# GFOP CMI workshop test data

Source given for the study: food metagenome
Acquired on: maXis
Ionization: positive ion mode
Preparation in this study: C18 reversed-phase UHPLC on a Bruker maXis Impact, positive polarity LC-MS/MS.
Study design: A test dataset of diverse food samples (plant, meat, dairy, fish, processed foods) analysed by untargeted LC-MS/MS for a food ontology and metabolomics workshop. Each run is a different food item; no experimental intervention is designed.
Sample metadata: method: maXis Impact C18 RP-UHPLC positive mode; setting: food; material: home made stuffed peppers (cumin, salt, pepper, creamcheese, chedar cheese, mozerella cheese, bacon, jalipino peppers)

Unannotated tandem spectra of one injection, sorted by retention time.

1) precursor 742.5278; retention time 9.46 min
263.2331; 3 / 265.2496; 4 / 306.2750; 100 / 307.2781; 22 / 308.2857; 5 / 337.2697; 7 / 601.5100; 75 / 602.5145; 36 / 603.5180; 9

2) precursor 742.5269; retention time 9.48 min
263.2327; 5 / 265.2495; 6 / 306.2753; 100 / 307.2787; 21 / 308.2887; 6 / 337.2700; 8 / 339.2858; 3 / 601.5104; 96 / 602.5139; 43 / 603.5168; 9

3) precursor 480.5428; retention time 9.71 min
184.0700; 3 / 480.5443; 100

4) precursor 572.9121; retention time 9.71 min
95.0829; 100 / 133.0844; 98

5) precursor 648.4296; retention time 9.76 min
264.2635; 6 / 337.0999; 17 / 365.0969; 3 / 536.3019; 3 / 645.4833; 8 / 648.4326; 100

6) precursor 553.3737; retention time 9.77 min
133.0830; 5 / 550.6223; 20 / 551.6218; 16 / 553.3755; 100

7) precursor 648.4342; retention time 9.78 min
141.1629; 3 / 243.1722; 4 / 264.2686; 3 / 282.2790; 3 / 337.1006; 32 / 338.1038; 4 / 648.4322; 100

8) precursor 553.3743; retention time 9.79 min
550.6232; 23 / 551.6240; 21 / 553.3725; 100

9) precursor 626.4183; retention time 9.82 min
478.9812; 3 / 540.0049; 3 / 540.9993; 10 / 559.0113; 4 / 622.0193; 3 / 623.0222; 100 / 624.0242; 29 / 626.4177; 28

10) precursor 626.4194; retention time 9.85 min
478.9880; 5 / 540.0009; 4 / 540.9995; 11 / 559.0065; 4 / 622.0198; 4 / 623.0233; 100 / 624.0239; 25 / 626.4195; 31

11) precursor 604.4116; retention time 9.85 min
89.0587; 2 / 133.0833; 4 / 141.1633; 3 / 365.0988; 3 / 389.2131; 3 / 447.2496; 4 / 563.3745; 2 / 601.5089; 3 / 604.4084; 100

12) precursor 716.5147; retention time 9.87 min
184.0709; 6 / 239.2340; 5 / 245.2239; 4 / 263.2327; 12 / 304.2574; 5 / 306.2679; 4 / 313.2720; 5 / 337.2680; 7 / 573.4825; 4 / 575.4955; 100 / 576.4989; 47 / 577.5007; 12 / 578.5126; 4 / 599.4976; 22 / 600.4996; 10 / 621.4764; 14 / 713.4556; 4 / 713.9667; 4
